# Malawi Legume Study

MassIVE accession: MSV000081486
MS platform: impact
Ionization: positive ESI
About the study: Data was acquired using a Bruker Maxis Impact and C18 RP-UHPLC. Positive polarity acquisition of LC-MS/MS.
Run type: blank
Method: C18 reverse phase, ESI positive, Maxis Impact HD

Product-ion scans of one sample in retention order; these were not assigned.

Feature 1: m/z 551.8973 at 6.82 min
m/e	rel. int. [%]
81.031	17
115.075	11
117.056	10
117.093	100
135.105	9
137.057	9
157.104	9
175.133	39
186.125	50
187.130	12
215.146	53
233.174	25
244.130	9
313.203	11
331.178	9
331.728	9
345.875	9
360.252	10
542.857	9
543.386	15
543.882	12
549.407	15

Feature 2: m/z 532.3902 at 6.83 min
m/e	rel. int. [%]
117.090	100
118.003	11
118.100	14
135.103	10
137.101	15
146.113	11
175.133	53
176.132	11
187.054	10
233.176	40
251.014	13
277.229	12
279.190	20
291.215	17
293.166	9
349.208	14
367.261	10
367.982	10
398.889	11
403.170	12
492.272	16
532.398	75

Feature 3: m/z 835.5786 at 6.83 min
m/e	rel. int. [%]
184.071	10
214.211	3
252.214	3
371.009	3
384.935	4
433.043	4
463.187	3
471.120	3
543.836	3
567.233	3
574.476	3
574.527	3
601.404	3
654.647	3
709.012	4
737.849	3
781.600	3
793.371	3
793.533	3
794.533	3
833.325	3
835.576	100

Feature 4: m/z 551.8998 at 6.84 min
m/e	rel. int. [%]
81.030	38
117.091	100
157.105	12
173.085	12
175.132	48
186.123	69
215.148	54
233.175	69
244.167	40
245.023	16
245.085	11
245.169	12
270.714	14
273.698	11
282.194	11
430.224	11
494.007	11
522.185	12
532.399	26
543.385	40
543.887	31
544.364	11

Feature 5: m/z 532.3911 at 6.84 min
m/e	rel. int. [%]
101.081	7
101.097	17
117.092	100
118.097	29
135.090	10
146.106	23
175.135	59
176.140	16
193.139	10
233.109	10
233.178	12
234.193	9
262.196	8
291.219	13
306.197	7
350.271	9
405.227	9
443.087	10
481.128	7
488.302	8
489.172	9
520.508	9

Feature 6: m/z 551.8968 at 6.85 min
m/e	rel. int. [%]
81.031	16
99.080	11
115.077	12
117.091	100
118.094	17
140.839	8
157.104	22
175.132	46
186.124	45
215.147	41
233.174	9
244.169	17
262.203	8
273.189	18
291.224	15
331.236	19
389.228	8
425.298	12
429.271	10
543.383	8
543.882	14
551.900	12

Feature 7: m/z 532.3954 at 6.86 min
m/e	rel. int. [%]
87.043	6
101.097	28
117.091	63
124.087	6
133.080	11
175.134	100
191.185	7
204.154	13
210.093	7
215.167	8
233.175	23
237.010	7
242.155	7
251.051	7
258.022	8
291.216	10
292.169	11
307.115	6
328.073	6
338.979	6
363.182	9
407.324	8

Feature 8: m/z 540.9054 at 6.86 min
m/e	rel. int. [%]
75.026	10
81.029	28
82.040	8
87.037	8
99.081	12
117.091	100
142.013	11
174.995	8
175.130	28
186.126	22
197.097	9
204.157	17
233.178	10
291.219	14
349.294	8
408.307	9
432.980	8
487.328	11
497.282	34
498.289	11
538.289	10
539.301	9

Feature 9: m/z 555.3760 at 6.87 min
m/e	rel. int. [%]
81.031	11
87.042	6
99.083	6
117.091	13
158.127	5
175.135	14
188.960	5
215.145	9
233.171	10
255.160	7
273.177	6
337.127	6
390.256	6
475.198	5
482.570	7
518.379	5
530.553	5
539.404	6
543.880	5
547.209	5
552.400	6
555.376	100

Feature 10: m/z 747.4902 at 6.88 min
m/e	rel. int. [%]
97.102	10
99.057	8
124.048	8
126.026	6
245.225	8
337.114	14
404.902	7
540.229	9
603.414	10
651.969	7
675.233	7
681.987	8
690.345	7
690.892	8
692.504	7
699.017	10
701.490	11
702.466	8
743.527	9
744.586	9
744.996	8
747.484	100

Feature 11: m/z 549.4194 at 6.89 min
m/e	rel. int. [%]
117.090	100
124.999	15
157.103	13
175.138	53
186.125	16
187.131	15
212.178	16
215.974	19
291.215	25
309.230	14
315.007	14
327.314	15
349.238	13
371.251	15
390.261	18
429.290	21
447.302	17
468.217	16
543.369	25
543.865	16
544.887	20
547.369	14

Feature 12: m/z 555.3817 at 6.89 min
m/e	rel. int. [%]
109.066	8
117.092	20
118.093	13
157.099	7
175.135	15
186.131	18
215.144	7
217.946	8
225.108	8
233.177	8
259.042	7
271.081	8
280.281	8
292.218	13
325.131	8
327.203	8
345.223	7
497.279	7
553.359	7
553.420	12
553.754	7
555.376	100
